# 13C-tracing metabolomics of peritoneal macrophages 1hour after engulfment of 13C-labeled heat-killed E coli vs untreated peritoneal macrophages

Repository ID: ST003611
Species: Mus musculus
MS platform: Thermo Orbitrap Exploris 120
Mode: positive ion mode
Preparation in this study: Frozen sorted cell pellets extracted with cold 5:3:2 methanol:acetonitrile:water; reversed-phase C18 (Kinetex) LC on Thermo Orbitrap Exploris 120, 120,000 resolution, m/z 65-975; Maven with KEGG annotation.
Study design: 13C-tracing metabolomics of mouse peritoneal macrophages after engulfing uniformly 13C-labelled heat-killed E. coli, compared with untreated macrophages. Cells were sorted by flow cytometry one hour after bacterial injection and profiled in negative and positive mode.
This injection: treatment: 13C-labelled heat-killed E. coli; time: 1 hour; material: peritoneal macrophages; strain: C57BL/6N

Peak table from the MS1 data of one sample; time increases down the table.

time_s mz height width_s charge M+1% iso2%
177 103.087 1.0e5 4 - - -
177 119.082 6.9e4 3 - - -
177 792.554 4.9e5 22 1 49 -
177 369.298 4.4e5 2 1 23 -
177 364.342 2.2e5 2 1 23 -
177 672.526 1.1e5 2 - - -
178 101.035 5.6e5 3 - - -
178 123.079 2.8e5 4 - - -
178 161.082 2.1e5 5 - - -
178 115.050 1.9e5 4 - - -
178 190.109 1.1e5 5 - - -
178 107.061 1.1e5 2 - - -
178 325.271 1.1e5 2 - - -
178 175.098 1.0e5 4 - - -
178 167.093 9.9e4 5 - - -
178 84.064 9.0e4 4 - - -
178 176.106 8.0e4 4 - - -
178 160.074 7.4e4 2 - - -
178 154.098 7.4e4 6 - - -
178 188.093 7.1e4 6 - - -
178 121.064 6.5e4 4 - - -
178 282.279 1.3e6 2 1 17 -
178 179.093 1.5e5 5 - - -
178 202.109 8.6e4 7 - - -
178 203.085 6.5e4 48 - - -
178 368.425 5.3e5 6 1 28 -
179 726.541 1.7e5 14 - - -
179 628.500 1.4e5 2 1 45 -
179 633.455 8.6e4 2 - - -
179 752.560 6.2e5 36 1 51 -
180 584.474 2.2e5 2 1 26 -
180 589.429 1.1e5 2 - - -
180 110.522 2.3e5 8 - - -
180 226.180 1.6e5 2 - - -
180 228.196 1.0e5 2 - - -
180 408.308 7.0e4 1 - - -
180 114.103 9.0e4 4 - - -
180 447.347 8.8e4 4 - - -
180 124.087 1.1e6 1 1 5 -
180 97.076 6.0e5 3 - - -
180 151.098 3.0e5 2 - - -
180 540.447 2.3e5 2 1 33 -
180 113.108 1.8e5 4 - - -
181 110.071 1.0e6 1 - - -
181 101.071 7.5e5 1 - - -
181 101.035 4.7e5 2 - - -
181 123.079 1.8e5 4 - - -
181 74.060 1.6e5 5 - - -
181 545.403 1.4e5 2 - - -
181 115.050 1.3e5 4 - - -
181 142.098 1.3e5 4 - - -
181 137.082 7.7e4 4 - - -
181 96.068 6.7e4 4 - - -
181 119.082 6.6e4 4 - - -
181 501.376 2.5e5 2 1 29 -
181 496.421 2.3e5 2 1 28 -
182 457.350 2.9e5 2 1 29 -
182 452.395 1.8e5 2 1 30 -
183 99.056 8.7e5 4 - - -
183 113.071 6.0e5 4 - - -
183 413.324 3.1e5 4 1 25 -
183 129.066 1.7e5 2 - - -
183 86.079 1.3e5 2 - - -
183 107.061 8.6e4 4 - - -
183 125.071 6.9e4 4 - - -
183 126.103 8.2e5 4 - - -
183 111.092 6.1e5 2 - - -
183 140.082 2.2e5 4 - - -
183 393.206 1.1e5 2 - - -
183 415.188 1.1e5 2 - - -
183 226.180 9.4e4 2 - - -
184 369.298 2.5e5 2 1 21 -
184 228.196 1.6e5 2 - - -
184 244.191 9.9e4 2 - - -
184 364.342 9.7e4 2 - - -
184 110.522 1.7e5 9 - - -
184 663.454 7.8e5 8 1 48 11
184 153.114 7.2e5 2 - - -
184 438.298 7.2e5 7 1 23 4
184 151.098 4.4e5 2 - - -
184 681.484 4.4e5 7 1 27 -
184 167.129 3.6e5 2 - - -
184 165.113 2.9e5 3 - - -
184 706.497 2.8e5 4 1 46 -
184 155.129 2.7e5 2 - - -
184 169.145 2.3e5 2 - - -
184 152.118 2.1e5 2 - - -
184 149.082 2.1e5 3 - - -
184 194.140 1.9e5 2 - - -
184 109.076 1.5e5 3 - - -
184 180.124 1.5e5 2 - - -
184 177.113 1.4e5 2 - - -
184 154.134 1.4e5 3 - - -
184 773.529 1.3e5 15 - - -
184 814.536 1.3e5 12 1 48 -
184 150.103 1.3e5 3 - - -
184 196.156 1.3e5 3 - - -
184 208.156 9.5e4 2 - - -
184 169.108 7.4e4 2 - - -
184 166.134 7.4e4 6 - - -
185 126.103 1.1e6 1 - - -
185 128.118 1.1e6 1 - - -
185 97.076 9.0e5 1 - - -
185 110.071 8.8e5 1 - - -
185 754.537 8.5e5 1 1 46 -
185 111.092 8.4e5 1 - - -
185 112.087 7.3e5 2 - - -
185 780.552 7.2e5 2 1 51 -
185 740.557 7.2e5 1 1 49 12
185 806.568 6.1e5 2 1 50 -
185 101.071 5.5e5 2 - - -
185 728.521 5.2e5 1 1 40 -
185 832.584 5.2e5 2 1 51 -
185 385.178 4.0e5 3 1 18 -
185 86.952 3.7e5 2 - - -
185 752.522 3.4e5 2 1 52 -
185 766.573 3.3e5 2 1 55 -
185 796.584 2.6e5 2 1 45 -
185 113.108 2.6e5 2 - - -
185 804.552 2.5e5 2 1 43 -
185 726.506 2.4e5 1 1 42 -
185 140.068 2.3e5 2 - - -
185 89.843 1.9e5 1 - - -
185 714.541 1.8e5 1 1 30 -
185 87.064 1.7e5 1 - - -
185 740.523 1.6e5 2 1 47 -
185 753.588 1.6e5 2 1 35 -
185 798.542 1.5e5 3 1 55 -
185 796.619 1.2e5 2 - - -
185 792.589 1.2e5 2 1 48 -
185 504.343 1.1e5 1 - - -
185 80.618 9.3e4 2 - - -
185 828.552 9.0e4 2 1 48 -
185 809.650 8.7e4 2 1 47 -
185 778.538 8.6e4 2 1 52 -
185 542.322 8.4e4 1 - - -
185 802.537 7.8e4 2 - - -
185 89.955 7.8e4 1 - - -
185 714.506 6.9e4 2 - - -
185 788.559 6.6e4 1 - - -
185 822.600 6.5e4 2 - - -
185 842.604 6.0e4 1 - - -
185 101.035 5.2e5 1 - - -
185 816.589 4.0e5 2 1 51 -
185 835.667 2.7e5 2 1 53 16
185 830.568 2.2e5 1 1 54 -
185 858.599 1.8e5 2 1 51 26
185 790.574 1.7e5 2 1 55 -
185 115.050 1.6e5 2 - - -
185 754.566 1.4e5 35 1 41 -
185 856.584 1.1e5 2 1 72 -
185 76.160 8.9e4 3 - - -
185 711.541 6.4e4 2 - - -
185 680.481 9.5e5 6 - - -
185 80.037 3.2e5 87 - - -
185 772.526 2.5e5 18 - - -
185 460.280 1.9e5 6 1 26 -
185 726.463 1.2e5 4 1 58 -
185 159.157 6.9e4 9 - - -
185 709.515 1.4e5 11 - - -
185 520.340 6.9e4 8 - - -
185 111.522 6.4e4 6 - - -
185 544.340 6.0e4 8 - - -
186 367.336 9.4e5 4 1 28 5
186 99.056 9.6e5 3 - - -
187 708.512 2.8e5 11 - - -
187 555.377 6.6e4 1 3 73 -
188 110.071 6.6e5 2 - - -
188 97.076 5.7e5 2 - - -
188 122.071 2.4e5 2 - - -
188 540.702 1.0e5 2 3 85 -
188 750.544 8.6e5 25 1 45 -
188 714.214 4.3e5 11 1 68 -
188 526.026 9.5e4 2 3 81 -
188 717.212 7.8e4 12 1 47 -
188 328.321 7.2e4 1 - - -
188 527.678 7.2e4 2 3 75 -
189 780.023 1.0e5 1 2 49 -
189 790.560 6.6e4 10 - - -
189 777.543 6.0e4 1 2 114 -
189 719.170 1.3e5 12 - - -
189 716.212 1.7e5 11 - - -
189 721.167 6.5e4 11 - - -
190 758.009 1.1e5 2 2 80 -
190 756.033 8.7e4 2 - - -
190 513.002 7.8e4 2 3 75 -
190 511.350 7.4e4 2 3 127 -
190 385.178 3.6e5 4 1 19 -
190 124.087 1.3e6 2 - - -
190 99.056 1.2e6 2 - - -
190 110.071 9.7e5 3 - - -
190 126.103 8.6e5 3 - - -
190 101.071 7.7e5 2 - - -
190 97.076 7.6e5 2 - - -
190 113.071 7.4e5 3 1 4 -
190 101.035 5.9e5 2 - - -
190 111.092 5.6e5 3 - - -
190 140.082 2.9e5 3 - - -
190 735.996 1.7e5 2 2 105 -
190 733.519 1.7e5 2 2 82 -
190 74.060 1.5e5 4 - - -
190 96.068 1.2e5 3 - - -
190 142.098 1.1e5 3 - - -
190 72.081 8.9e4 3 - - -
190 453.166 8.2e4 4 - - -
190 142.134 6.9e4 5 - - -
191 738.474 6.7e4 2 2 76 -
191 711.506 2.3e5 2 2 90 -
191 87.092 1.0e6 3 - - -
191 112.087 4.5e5 3 - - -
191 713.983 2.6e5 2 2 82 -
191 716.461 1.0e5 2 2 79 -
192 694.448 1.3e5 2 2 68 -
192 686.542 8.9e4 2 1 37 -
192 691.970 4.6e5 2 2 68 -
192 689.492 4.1e5 2 2 67 -
193 110.522 1.6e5 3 - - -
193 471.366 1.2e5 3 1 33 -
193 628.195 4.2e5 2 1 48 34
193 633.151 3.3e5 2 1 50 33
193 642.515 8.9e4 2 1 45 -
193 99.056 7.0e5 1 - - -
193 669.957 5.3e5 2 2 61 -
193 113.071 4.6e5 1 - - -
193 667.479 4.5e5 2 2 75 -
193 464.314 2.3e5 8 - - -
193 672.435 1.6e5 2 2 82 -
193 531.408 1.5e5 19 - - -
194 647.944 6.2e5 2 2 76 -
194 645.466 5.9e5 2 2 71 -
194 650.422 2.5e5 2 2 55 -
194 598.489 1.3e5 2 1 33 -
194 554.393 1.2e5 14 - - -
194 603.445 7.5e4 2 - - -
195 124.087 1.1e6 1 - - -
195 99.056 1.0e6 1 - - -
195 128.118 9.3e5 6 - - -
195 110.071 9.0e5 1 - - -
195 625.931 7.4e5 2 2 66 -
195 97.076 7.4e5 1 - - -
195 113.071 7.3e5 1 - - -
195 101.071 6.4e5 1 - - -
195 623.453 6.2e5 2 2 71 -
195 163.098 4.3e5 2 - - -
195 628.408 2.5e5 2 2 76 -
195 554.463 1.4e5 2 1 38 -
195 179.093 1.3e5 1 - - -
195 175.098 1.0e5 3 - - -
195 559.418 9.4e4 2 1 29 -
195 119.082 6.9e4 5 - - -
195 200.093 6.1e4 4 - - -
195 152.082 6.0e4 3 - - -
195 553.390 3.7e5 15 - - -
196 720.170 8.6e4 12 - - -
196 90.977 1.0e6 30 - - -
196 603.918 8.8e5 2 2 61 -
196 601.440 8.2e5 2 2 60 -
196 606.395 2.9e5 2 2 68 -
196 510.437 1.5e5 2 - - -
197 515.392 1.4e5 2 - - -
197 112.087 5.3e5 4 - - -
197 471.366 2.0e5 2 1 25 -
197 581.904 1.1e6 2 2 65 -
197 579.427 9.7e5 2 2 72 -
197 584.382 3.2e5 2 2 68 -
197 546.488 1.9e5 9 1 36 -
197 110.522 1.6e5 3 - - -
197 466.410 9.7e4 2 - - -
198 87.092 1.1e6 5 - - -
198 111.092 6.3e5 3 - - -
198 427.339 1.9e5 2 1 25 -
198 422.384 8.5e4 2 - - -
198 217.105 6.2e4 84 - - -
198 559.891 1.2e6 2 2 56 -
198 557.413 9.3e5 2 2 60 -
198 562.369 3.5e5 2 2 58 -
199 99.056 7.7e5 1 - - -
199 121.064 6.7e4 5 - - -
199 113.108 2.5e5 4 - - -
199 383.313 1.9e5 2 1 20 -
200 535.400 9.6e5 2 2 50 -
200 540.356 3.8e5 2 2 54 -
200 537.878 1.1e6 2 2 59 -
200 110.522 1.5e5 2 - - -
200 113.071 7.0e5 1 - - -
200 122.071 4.0e5 5 - - -
200 99.092 3.6e5 3 - - -
200 101.108 1.8e5 2 - - -
200 114.103 1.7e5 4 - - -
201 513.387 7.7e5 2 2 59 -
201 101.071 7.6e5 1 - - -
201 123.079 3.3e5 5 - - -
201 140.082 3.0e5 4 - - -
201 129.066 2.2e5 5 - - -
201 107.061 9.5e4 5 - - -
201 125.090 9.0e4 4 - - -
201 515.865 9.8e5 2 2 58 -
201 518.343 3.1e5 2 2 60 -
201 116.107 9.8e4 85 - - -
202 110.071 1.1e6 1 - - -
202 101.035 4.5e5 1 - - -
202 131.082 2.4e5 4 - - -
202 70.065 1.9e5 1 - - -
202 74.060 1.9e5 3 - - -
202 493.852 6.9e5 2 2 66 -
202 491.374 5.3e5 2 2 58 -
202 496.330 2.8e5 2 2 62 -
202 202.078 1.2e6 30 - - -
203 110.522 2.0e5 5 - - -
203 469.361 3.0e5 2 2 46 -
203 474.316 2.0e5 2 2 61 -
203 471.839 5.3e5 2 2 52 -
203 920.688 6.9e4 1 1 50 -
204 284.295 6.8e5 2 1 20 -
204 161.082 1.9e5 3 - - -
204 175.098 1.0e5 4 - - -
204 111.522 6.9e4 2 - - -
204 126.103 1.2e6 2 - - -
204 97.076 1.2e6 2 - - -
204 112.087 8.3e5 2 - - -
204 153.113 7.4e5 2 1 6 -
204 163.098 4.8e5 6 - - -
204 99.092 4.4e5 2 - - -
204 151.098 4.3e5 2 - - -
204 136.087 3.4e5 1 - - -
204 149.082 2.3e5 6 - - -
204 95.061 1.9e5 2 - - -
204 152.118 1.9e5 2 - - -
204 142.098 1.8e5 2 - - -
204 109.076 1.5e5 3 - - -
204 150.103 1.2e5 2 - - -
204 99.056 1.2e6 2 - - -
204 111.092 8.0e5 2 1 6 -
204 101.035 5.7e5 2 - - -
204 113.108 2.6e5 2 - - -
204 70.065 2.0e5 1 - - -
204 449.825 1.8e5 2 2 59 -
204 452.303 1.3e5 2 2 68 -
204 125.071 8.1e4 2 - - -
205 179.093 1.4e5 4 - - -
205 876.662 7.9e4 2 1 60 -
205 121.064 6.4e4 2 - - -
205 310.310 2.1e5 2 1 24 -
205 529.408 8.2e4 3 - - -
206 832.636 9.0e4 2 1 64 -
206 837.591 6.7e4 2 - - -
206 112.087 6.8e5 1 - - -
206 125.107 2.0e5 4 - - -
206 326.196 8.2e4 7 - - -
207 534.447 8.2e4 6 - - -
207 130.134 6.4e4 2 - - -
207 124.087 1.2e6 2 - - -
207 128.118 1.1e6 2 - - -
207 126.103 1.0e6 2 - - -
207 110.071 1.0e6 2 - - -
207 97.076 9.4e5 2 - - -
207 111.092 8.4e5 2 - - -
207 112.087 6.8e5 1 - - -
207 101.071 6.6e5 2 - - -
207 99.092 4.0e5 2 - - -
207 113.108 3.2e5 2 - - -
207 114.103 2.2e5 2 - - -
207 131.082 2.0e5 2 - - -
207 129.066 2.0e5 2 - - -
207 101.108 1.9e5 2 - - -
207 142.134 1.1e5 2 - - -
207 76.039 8.6e4 2 - - -
207 82.053 8.3e4 3 - - -
207 517.420 7.7e4 7 - - -
207 99.056 1.2e6 2 1 3 -
207 113.071 8.4e5 2 - - -
207 553.369 4.5e5 9 1 35 -
207 107.061 1.7e5 2 - - -
207 108.068 7.8e4 2 - - -
207 121.064 7.4e4 9 - - -
208 560.471 1.7e5 9 1 37 -
208 789.613 8.5e4 3 - - -
208 540.405 7.3e4 8 - - -
208 517.409 6.5e4 6 - - -
208 810.682 6.1e4 11 - - -
208 539.391 4.1e5 9 1 38 -
208 515.413 1.2e6 9 1 32 -
208 539.402 6.2e5 9 - - -
208 749.539 8.4e4 2 - - -
208 111.522 6.4e4 2 - - -
208 305.683 6.1e4 9 - - -
209 110.522 2.0e5 5 - - -
209 161.082 3.1e5 2 - - -
209 194.140 2.3e5 2 - - -
209 192.124 2.3e5 2 - - -
209 177.113 2.1e5 2 - - -
209 179.129 1.9e5 2 - - -
209 150.103 1.7e5 2 - - -
209 179.093 1.6e5 2 - - -
209 190.109 1.5e5 2 - - -
209 180.124 1.5e5 2 - - -
209 178.109 1.5e5 2 - - -
209 202.109 1.4e5 2 - - -
209 206.140 1.2e5 2 - - -
209 208.156 1.2e5 2 - - -
